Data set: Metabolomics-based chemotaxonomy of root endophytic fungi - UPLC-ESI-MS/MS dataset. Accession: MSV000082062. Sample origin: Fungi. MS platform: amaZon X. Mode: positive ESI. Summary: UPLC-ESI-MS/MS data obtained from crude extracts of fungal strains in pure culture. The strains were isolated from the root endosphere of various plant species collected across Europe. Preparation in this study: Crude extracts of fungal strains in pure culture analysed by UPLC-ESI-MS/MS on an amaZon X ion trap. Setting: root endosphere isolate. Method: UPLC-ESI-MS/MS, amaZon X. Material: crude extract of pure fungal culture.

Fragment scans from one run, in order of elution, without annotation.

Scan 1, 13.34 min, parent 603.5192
      mass  INTENSITY
   220.072         17
   273.025         19
   300.264         43
   335.991         17
   437.147         18
   438.330         16
   439.282         27
   449.548         18
   459.361         24
   483.357       1000
   484.313        245
   485.327         30
   489.328         25
   498.523         17
   499.270         27
   515.191         38
   521.227         16
   523.362        247
   524.374         39
   567.208         17
   568.306         22
   582.599         20
   584.170         19
   584.544         75
   585.155         34
   585.388         18
   586.320         20
   587.312         46

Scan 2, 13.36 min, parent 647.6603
      mass  INTENSITY
   237.103         10
   317.178         15
   347.244         11
   392.200         13
   441.374         15
   483.288         31
   484.345         23
   501.368         10
   526.337         11
   527.365       1000
   528.379        288
   529.362         54
   543.383         28
   565.114         15
   567.311        121
   568.133         11
   568.420         24
   575.088         11
   591.430         11
   611.379         53
   612.245         12
   612.448         11
   628.563         27
   629.341         28
   630.532         17
   631.221         11
   631.395         13
   636.709         14

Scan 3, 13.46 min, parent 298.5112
      mass  INTENSITY
   100.025        212
   111.053        131
   143.991        310
   166.115        151
   180.053        443
   202.053        370
   210.074        163
   211.051        115
   213.116        371
   219.147        214
   237.116        633
   239.084        207
   241.147        232
   252.095        121
   253.147        603
   263.169        284
   268.115        209
   270.270         86
   278.199        503
   279.197        872
   279.928        140
   280.144        179
   281.183       1000
   296.271        182

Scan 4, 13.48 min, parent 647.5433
      mass  INTENSITY
   313.085         59
   337.107         63
   347.177         56
   375.214         77
   385.129         54
   441.263        129
   442.268         54
   483.269         70
   489.288         46
   527.357       1000
   528.313        327
   529.451         50
   535.286         46
   548.618         44
   567.328        121
   591.383         52
   597.405         45
   599.396        156
   601.377         57
   609.444         98
   611.317        106
   612.357         62
   627.374         47
   628.392        146
   629.177         90
   629.398         73
   631.434         48
   645.380        428

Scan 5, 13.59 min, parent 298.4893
      mass  INTENSITY
   107.137        200
   129.052         96
   142.145        127
   145.115        133
   149.053        487
   151.997       1000
   165.085        646
   172.145        126
   172.958        191
   185.147        531
   187.157        133
   219.053        114
   224.980         27
   245.243        862
   251.125         13
   252.210        469
   255.928        149
   266.083        104
   267.178        413
   268.255        397
   271.116        222
   279.147        457
   281.147        357
   282.992        314
   284.334        407

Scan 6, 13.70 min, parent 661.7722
      mass  INTENSITY
   336.098        838
   354.241        352
   366.272        261
   375.272        326
   381.286        395
   449.351        660
   489.287        371
   491.350        324
   495.252       1000
   515.178        325
   517.374        327
   520.435        374
   529.413        338
   531.295        392
   532.188        393
   543.288        326
   550.205        490
   551.169        694
   551.343        380
   562.376        291
   607.280        640
   615.220        281
   617.227        361
   625.213        354
   626.525        298
   635.260        371
   643.417        285
   643.840        370

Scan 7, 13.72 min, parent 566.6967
      mass  INTENSITY
   269.194         66
   298.182         71
   327.119        217
   341.311        778
   342.266        171
   357.260         92
   360.894         60
   387.230       1000
   387.708        317
   388.175        282
   388.707        263
   403.459         74
   409.137        133
   421.238         76
   433.181         94
   435.269        133
   438.240         76
   439.328         59
   449.298         65
   472.954         63
   507.197        104
   508.124        144
   519.069         66
   521.310         70
   525.713         63
   548.547         75
   550.803         68
   551.327        850

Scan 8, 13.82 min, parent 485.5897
      mass  INTENSITY
   188.977        502
   197.071        437
   229.028        507
   255.053        467
   256.210        275
   261.075        163
   270.242        249
   271.054        167
   283.189        197
   295.147        195
   305.173       1000
   319.209        169
   350.397        257
   352.803        173
   412.240        187
   418.304        161
   424.053        326
   429.303        237
   437.178        205
   441.491        182
   443.260        412
   451.887        214
   462.178        215
   462.807        170
   466.255        169
   466.997        225
   467.274        454
   468.539        200

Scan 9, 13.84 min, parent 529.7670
      mass  INTENSITY
   186.241        232
   198.928        435
   200.959        262
   243.209        272
   296.210        276
   309.196        229
   349.241        422
   350.209        248
   355.249        216
   360.311        312
   383.178        442
   407.334        328
   412.413        269
   429.361        485
   433.294        936
   443.147        253
   449.200        352
   455.835        334
   457.397        239
   471.312        555
   485.364        303
   494.053        283
   507.303        385
   511.246        392
   512.444       1000
   513.214        491
   513.411        315
   526.835        244

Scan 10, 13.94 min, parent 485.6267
      mass  INTENSITY
   173.038        248
   175.061        156
   195.990        136
   228.976        485
   276.109        136
   283.267        127
   291.178        162
   305.029        139
   311.257        342
   312.305        140
   316.249        240
   332.398        140
   410.134        217
   426.270        135
   427.195        139
   429.228        227
   438.855        195
   439.259        250
   440.449        159
   441.337        377
   442.523        130
   447.397        139
   462.178        230
   463.483        323
   466.380       1000
   467.266        698
   468.279        299
   469.175        227

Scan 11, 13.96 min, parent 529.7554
      mass  INTENSITY
   163.142        121
   179.178        141
   283.243        152
   309.116        150
   342.266        375
   343.915        177
   349.068        294
   360.322       1000
   361.396        389
   362.367        178
   391.178        153
   411.410        143
   441.246        124
   442.056        152
   461.222        210
   464.772        162
   473.399        129
   482.390        170
   483.348        339
   484.303        282
   485.319        185
   493.395        241
   495.161        170
   510.443        424
   511.288        472
   512.439        532
   513.250        249
   514.256        154

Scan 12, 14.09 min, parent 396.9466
      mass  INTENSITY
   185.086        112
   205.208        120
   227.064        139
   241.134         89
   242.207         85
   251.159        151
   255.216         91
   269.118        208
   271.151        111
   293.145        167
   294.192        100
   295.230         71
   296.308        205
   307.245        219
   308.322         75
   311.192        821
   312.136        112
   323.216         83
   325.211        113
   326.229        230
   327.248        101
   354.726         81
   376.804         83
   377.291        581
   378.276       1000
   379.273        284
   380.327        138
   383.260        114

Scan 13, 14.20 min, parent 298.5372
      mass  INTENSITY
   125.023        589
   174.886         50
   185.104         29
   195.990        400
   212.084        363
   219.177        593
   225.178        208
   252.147        269
   265.115        320
   270.178       1000
   279.208        212
   279.960        237

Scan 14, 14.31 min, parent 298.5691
      mass  INTENSITY
   116.084        104
   124.083         84
   149.079        116
   180.115         91
   185.084        377
   189.094         10
   203.211        327
   240.022        313
   251.208        145
   253.021        144
   261.207        165
   270.750         22
   278.990       1000
   280.242        586
   295.205         70

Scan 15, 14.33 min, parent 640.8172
      mass  INTENSITY
   196.089         39
   256.296         57
   283.256       1000
   284.268        129
   290.053         34
   311.275        124
   390.337         51
   391.115         33
   411.177         48
   485.348         53
   493.207         47
   505.672         36
   513.211         33
   529.233         54
   539.263         30
   553.215         86
   578.523         31
   593.889         40
   595.466         31
   603.287         38
   605.229         57
   620.424         30
   621.338         55
   621.569         48
   622.415        147
   623.208         36
   629.473         35
   631.818         39

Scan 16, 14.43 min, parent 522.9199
      mass  INTENSITY
   240.272         10
   255.185         14
   270.310        779
   270.964         12
   271.228        107
   296.332         36
   298.362       1000
   299.358        224
   300.337         33
   350.742         14
   365.169         13
   397.210         10
   432.395         14
   441.154         20
   475.250         19
   482.110         11
   488.378         13

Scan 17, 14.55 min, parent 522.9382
      mass  INTENSITY
   166.147         31
   209.067         32
   213.082         32
   224.115         31
   255.148         49
   268.149         65
   270.299        568
   271.314        162
   283.119         36
   296.272        159
   297.208        130
   298.312       1000
   299.312        217
   315.034         39
   322.181        102
   337.145         46
   351.187         52
   367.120         33
   372.170         34
   419.315         46
   464.514         75
   465.311        142
   477.381         54
   479.327         38
   503.278         46
   505.423         85
   506.316         48
   506.797         48

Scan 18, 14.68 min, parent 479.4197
      mass  INTENSITY
   148.988        100
   175.108        111
   197.106        652
   203.133       1000
   204.170        298
   239.091        187
   279.082         96
   293.180        105
   307.204        224
   310.078        116
   321.113        143
   420.351        165
   422.429        119
   427.296        139
   433.391        129
   434.338        200
   435.287        507
   436.389        165
   442.426        167
   448.367        149
   459.231        521
   459.419        249
   459.891        119
   460.345        328
   461.219        424
   462.310        415
   463.303        170
   477.291         93

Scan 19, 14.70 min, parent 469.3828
      mass  INTENSITY
   177.098        223
   217.115        320
   271.104        149
   283.051        172
   311.203        154
   313.133        222
   315.216        192
   324.302        174
   326.134        213
   337.109        293
   339.100        213
   341.117        170
   343.140        167
   368.315        234
   404.180        233
   411.210        219
   413.202        248
   424.340        153
   427.245        505
   433.227        195
   433.817        177
   435.350        153
   449.299        244
   450.236        352
   451.332       1000
   452.274        685
   467.164        551
   467.376        272

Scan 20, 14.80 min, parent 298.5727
      mass  INTENSITY
   138.170        309
   174.928        167
   187.022        825
   204.960        472
   239.111         47
   240.985         46
   251.980         41
   252.864        105
   253.086        725
   256.178        383
   268.300        775
   279.021        107
   281.179       1000

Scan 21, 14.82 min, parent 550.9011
      mass  INTENSITY
   243.102         18
   283.052         14
   294.178         26
   296.366         42
   298.319       1000
   298.747         36
   299.336        150
   341.216         49
   359.038         19
   377.069         23
   378.054         18
   384.742         14
   392.147         23
   395.178         21
   419.161         15
   433.284         22
   461.121         22
   462.410         20
   463.147         16
   464.495         21
   465.182         20
   491.150         15
   504.036         19
   510.150         15
   525.741         32
   533.363         31
   534.594         58
   535.372        443

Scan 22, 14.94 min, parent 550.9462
      mass  INTENSITY
   273.071         32
   295.183         77
   296.298         86
   298.297       1000
   299.309        220
   300.287         58
   327.397         33
   343.106         75
   344.196         43
   350.036         28
   377.108         56
   393.068         41
   410.467         32
   419.200         39
   461.200         81
   462.272         40
   465.157         39
   492.397         30
   505.007         56
   505.363         76
   506.382         33
   513.155         33
   520.407         44
   532.371         47
   533.360         88
   534.243         54
   535.345        208
   539.772         28

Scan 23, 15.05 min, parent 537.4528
      mass  INTENSITY
   197.074        155
   198.131         42
   199.046         63
   213.039        100
   255.109       1000
   256.128        114
   271.185         41
   296.312         66
   297.213         40
   367.068         31
   397.366         30
   402.288         30
   424.994         34
   465.271         33
   466.196         31
   467.373         29
   467.774         28
   471.299         46
   476.286         32
   477.344         32
   479.020         29
   491.062         42
   491.308        165
   492.284         51
   493.370         94
   497.217        256
   518.458         60
   519.340        114

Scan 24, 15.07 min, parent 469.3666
      mass  INTENSITY
   239.067        131
   259.066        106
   283.110        251
   284.991        140
   306.185        134
   320.078        115
   324.284        790
   325.319        245
   337.201        155
   339.087        120
   355.148        141
   358.140        105
   367.295        314
   408.308        116
   409.168        167
   413.149        150
   419.228        261
   419.772        110
   422.271        119
   423.278        142
   433.258        208
   437.296        123
   449.306        284
   450.397        241
   450.725        104
   451.312       1000
   452.297        336
   467.251        209

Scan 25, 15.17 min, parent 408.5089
      mass  INTENSITY
   226.134        313
   227.219         79
   240.161        205
   242.125         67
   250.064         42
   253.200         56
   254.055         44
   255.105         82
   268.128        319
   269.099         67
   294.140         96
   295.165         52
   308.202        111
   310.208         77
   322.181         93
   336.250         52
   350.224       1000
   351.249        327
   357.383         45
   363.254         54
   364.280        274
   365.268        116
   366.335        948
   367.262        217
   380.291        503
   381.199        127
   390.311        378
   391.259        142

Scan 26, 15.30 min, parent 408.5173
      mass  INTENSITY
   188.013         83
   189.069         92
   195.076         80
   213.111         80
   226.152        197
   227.112        126
   239.142         72
   240.208         87
   256.102         76
   266.210         87
   268.184        278
   283.142        179
   294.197        127
   308.172        128
   322.200        220
   336.188         73
   350.248       1000
   351.267        313
   359.301        128
   363.296        449
   364.281        427
   365.275        123
   366.284        849
   367.273        323
   380.298        477
   381.352        102
   390.330        385
   391.257        328

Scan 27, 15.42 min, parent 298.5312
      mass  INTENSITY
   144.924        151
   177.147        341
   178.990        344
   181.115        342
   186.022        912
   220.147        459
   242.053       1000
   251.116        510
   254.990        232
   282.209        219

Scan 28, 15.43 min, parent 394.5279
      mass  INTENSITY
   134.070        866
   135.116         72
   171.025         62
   173.110         75
   199.033         83
   211.051         80
   213.175         38
   225.070         46
   227.083         43
   251.125        104
   252.140         88
   253.146         90
   267.123        241
   268.126       1000
   269.153        412
   270.072         74
   282.168         41
   283.220         67
   291.228         44
   308.229         58
   309.190         92
   322.230        317
   323.196        393
   323.320         68
   324.243        105
   335.201        156
   336.280         83
   375.268         69

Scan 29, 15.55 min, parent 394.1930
      mass  INTENSITY
   129.134         31
   134.156        108
   157.089         29
   171.102         57
   173.030         58
   199.054         89
   211.070         51
   213.103         50
   223.091         34
   227.097         38
   241.123         29
   251.140         75
   253.195         70
   265.237         34
   266.166         30
   267.102        195
   268.121       1000
   269.135        259
   281.104         30
   283.209         60
   291.183         31
   309.266         50
   322.217         40
   323.193         82
   335.227        181
   349.236         43
   375.304         50
   377.268         32

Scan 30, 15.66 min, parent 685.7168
      mass  INTENSITY
   214.107        527
   276.147        205
   335.084        175
   371.184        297
   400.084        223
   412.867        234
   427.334        186
   429.182        795
   431.156        337
   433.397        208
   487.321        273
   515.389        686
   515.991        291
   531.295        211
   543.565        170
   611.327        543
   613.372        245
   615.457        752
   627.510        370
   640.239        785
   640.500        243
   641.060        219
   649.876        220
   666.116        186
   668.252        224
   669.241        244
   683.287       1000
   683.490        611

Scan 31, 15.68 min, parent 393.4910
      mass  INTENSITY
   134.082        212
   135.132         46
   199.042        112
   209.055         48
   211.227         48
   224.145         39
   225.133         51
   241.186         64
   249.156         44
   251.136         81
   253.091         50
   267.140        303
   268.140       1000
   269.119        307
   279.103         40
   281.054         42
   283.249         56
   284.201         55
   291.161         74
   296.284         58
   309.218         81
   322.181         82
   323.168         77
   324.288         43
   335.232        242
   349.138         46
   352.333         40
   375.264        127

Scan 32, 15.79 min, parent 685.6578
      mass  INTENSITY
   329.181         78
   371.215        360
   372.224         82
   373.179         34
   387.197        235
   388.220         81
   390.179         36
   427.211         50
   429.243       1000
   430.257        191
   431.198         54
   481.069         34
   512.117         35
   553.447         40
   597.273        125
   611.261         42
   611.551         39
   613.344         72
   615.464         94
   616.447         71
   617.414         49
   640.328        241
   641.264         53
   665.898         32
   666.328         31
   668.432         53
   681.456         50
   683.375        287

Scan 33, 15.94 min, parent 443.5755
      mass  INTENSITY
   189.045        273
   197.082        184
   216.834        222
   221.114        264
   247.132        498
   255.220        203
   261.061        655
   271.066        359
   283.122        285
   283.321        174
   291.076        199
   299.300        264
   309.202        273
   311.295        469
   317.061        235
   361.167        195
   367.373        233
   367.991        195
   379.252        181
   384.363        280
   385.281        626
   397.151        180
   399.182        337
   424.385        281
   425.279        494
   426.251        254
   427.238       1000
   434.372        257

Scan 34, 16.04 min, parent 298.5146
      mass  INTENSITY
   179.208        382
   188.084       1000
   222.835        270
   236.084        857
   253.178        546
   282.303        814

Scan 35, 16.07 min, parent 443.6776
      mass  INTENSITY
   149.128        461
   213.168        339
   226.881        250
   247.096        261
   251.120        300
   257.178        264
   261.091        876
   262.147        380
   287.118        254
   309.133        242
   311.278        641
   330.173        222
   357.080        263
   363.135        221
   367.193        234
   372.116        225
   382.317        244
   385.255       1000
   387.202        326
   397.195        352
   398.200        337
   399.259        466
   400.345        288
   424.224        321
   425.321        470
   426.121        258
   427.311        938
   434.334        257

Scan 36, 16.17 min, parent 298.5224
      mass  INTENSITY
   174.990        439
   219.084        199
   238.205        131
   239.209        452
   253.022       1000
   268.927        137

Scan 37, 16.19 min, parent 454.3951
      mass  INTENSITY
   239.049         38
   268.227         30
   294.330         23
   296.307         28
   310.384         26
   312.366        100
   313.350         26
   322.151         16
   324.324       1000
   325.327        203
   326.358         17
   338.334        102
   339.320         44
   350.331         42
   354.377         49
   367.107         18
   380.372        200
   381.461         70
   382.344        113
   383.313         36
   396.305        118
   397.336         28
   407.042         20
   426.374         35
   435.217         38
   435.418         17
   436.383         26
   437.355         26

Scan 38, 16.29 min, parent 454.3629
      mass  INTENSITY
   213.152         44
   239.088         79
   240.251         35
   308.321         62
   310.299         57
   312.341        227
   313.361         50
   324.309        749
   325.339        135
   338.291        513
   339.345         95
   350.410         43
   367.080         38
   380.370       1000
   381.379        385
   382.359        118
   383.305         46
   384.357         54
   396.308         44
   397.396         39
   407.299        188
   408.189         70
   426.423         53
   435.231        108
   435.904         36
   436.264         47
   437.359         56
   452.406         51

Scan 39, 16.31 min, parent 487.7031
      mass  INTENSITY
   180.947        189
   233.134        255
   247.100        192
   261.188        339
   264.134        649
   267.186        182
   287.105        332
   305.090       1000
   315.164        274
   318.379        197
   349.175        211
   361.206        186
   381.148        179
   401.183        316
   403.297        263
   405.282        328
   413.221        204
   429.275        951
   431.112        297
   433.287        223
   440.830        207
   441.248        517
   443.264        180
   468.179        361
   469.205        282
   470.243        226
   471.088        548
   471.268        555

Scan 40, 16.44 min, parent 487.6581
      mass  INTENSITY
   145.178        137
   190.942        144
   244.088        181
   264.101        492
   265.110        140
   303.022        169
   305.059       1000
   306.167        211
   315.127        185
   357.116        218
   409.304        137
   427.304        285
   429.301        865
   430.236        203
   431.318        215
   435.462        136
   442.316        217
   443.430        174
   453.183        197
   467.404        139
   468.209        295
   469.242        247
   469.945        217
   470.410        295
   471.350        468
   474.522        180
   485.337        341
   485.481        139

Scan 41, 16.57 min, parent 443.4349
      mass  INTENSITY
   133.079        312
   136.022        311
   147.096        313
   187.143        358
   216.960        318
   227.119        631
   247.199        579
   261.062        907
   261.204        479
   262.022        307
   284.266        315
   296.902        309
   301.055        486
   311.244        425
   314.710        490
   357.057        400
   362.079        376
   384.211        498
   385.183        782
   393.292        339
   397.288        705
   399.080        987
   399.315        360
   424.294        818
   425.023        492
   425.406        460
   427.300       1000
   427.773        307

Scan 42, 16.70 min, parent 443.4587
      mass  INTENSITY
   149.117        221
   159.075        228
   170.991        230
   197.125        256
   261.099       1000
   271.198        376
   275.846        215
   278.957        232
   293.207        221
   309.215        322
   315.133        303
   317.050        209
   329.025        240
   367.374        227
   369.179        219
   374.800        208
   382.200        262
   383.199        512
   385.198        569
   386.261        274
   397.243        232
   398.978        368
   399.265        448
   423.393        344
   425.247        772
   426.267        461
   427.421        334
   441.284        388

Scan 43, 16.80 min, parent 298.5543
      mass  INTENSITY
   113.147       1000
   146.049        759
   252.954        169
   253.181        745
   255.240        345
   263.147        883
   268.173        106
   269.147        448
   279.022        937

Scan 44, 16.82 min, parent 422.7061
      mass  INTENSITY
   120.071         24
   133.042         18
   134.127        193
   146.984         21
   148.093        117
   151.167         13
   162.100         16
   176.146         14
   195.087         27
   250.153         14
   296.233         20
   321.128         37
   322.200        111
   323.253         39
   336.282       1000
   337.251        287
   338.231         50
   350.276        114
   351.231         65
   361.045         17
   364.205         18
   365.216         14
   377.272        110
   378.135         14
   378.340         32
   379.088         13
   386.191         20
   407.265         19

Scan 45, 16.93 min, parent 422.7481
      mass  INTENSITY
   134.134         50
   146.921         17
   148.102        124
   162.101         29
   195.030         46
   224.135         12
   239.181         26
   296.134         12
   308.189         12
   309.096         18
   321.085         37
   322.243         95
   323.281         40
   334.928         13
   336.232       1000
   337.224        314
   338.198         34
   350.274        107
   351.197         71
   352.211         12
   361.244         18
   364.228         18
   365.227         19
   377.228         86
   378.247         64
   379.268         19
   403.399         14
   407.259         27

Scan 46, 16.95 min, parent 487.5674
      mass  INTENSITY
   165.039        155
   175.089        205
   214.028        179
   218.964        180
   254.053        212
   259.085        269
   263.082        169
   264.071        555
   265.144        160
   300.234        152
   305.037       1000
   307.221        155
   315.101        431
   385.427        171
   389.150        152
   401.118        192
   413.322        215
   427.246        268
   429.348        417
   430.167        241
   439.784        154
   441.195        284
   443.280        225
   447.288        198
   468.193        179
   468.455        150
   470.459        215
   471.289        415

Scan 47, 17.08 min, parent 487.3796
      mass  INTENSITY
   215.057        199
   264.165        479
   305.127        670
   315.022        269
   319.018        202
   371.141        185
   385.329        310
   404.355        260
   413.275        230
   415.197        252
   425.198        203
   426.380        214
   427.244        260
   429.272       1000
   430.249        277
   431.150        274
   440.421        225
   440.796        335
   441.423        347
   442.170        221
   443.277        296
   445.216        190
   458.112        191
   467.457        225
   469.402        316
   470.259        293
   471.315        450
   485.350        640

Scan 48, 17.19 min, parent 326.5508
      mass  INTENSITY
   156.053         15
   158.983         46
   174.928         15
   184.223        167
   186.188       1000
   187.241        119
   187.773         14
   209.116         19
   213.053         14
   215.116         15
   240.108         16
   241.272         11
   269.087         21
   271.060         14
   280.979         18
   283.116         10
   296.295         30
   308.303         31

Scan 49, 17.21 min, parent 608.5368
      mass  INTENSITY
   355.043        313
   371.279         82
   438.325        187
   463.353        171
   465.170         94
   467.288        255
   468.247        282
   468.401         99
   479.281         79
   482.658         79
   490.397         80
   495.234        208
   509.269         94
   523.265        121
   545.415         89
   547.346        139
   551.354        113
   554.428        150
   562.213         94
   576.448        179
   577.351        117
   580.278       1000
   581.227        201
   581.513        128
   589.292        135
   590.385        140
   591.338         91
   606.697         91

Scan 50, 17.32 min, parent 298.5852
      mass  INTENSITY
   142.051        195
   158.116        604
   180.137         21
   224.115       1000
   253.010         88
   254.272        939
   270.182        483
   270.337        134
   280.866        363

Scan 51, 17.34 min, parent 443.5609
      mass  INTENSITY
   149.140        184
   173.031        183
   175.067        210
   235.053        199
   247.168        463
   255.121        175
   259.145        204
   261.073       1000
   261.959        232
   275.074        335
   306.836        302
   307.800        182
   311.238        347
   315.194        395
   327.053        258
   339.323        223
   357.088        375
   367.270        204
   368.281        228
   374.336        170
   385.228        876
   396.227        313
   396.836        173
   397.209        374
   399.252        731
   424.352        231
   425.337        352
   427.213        285
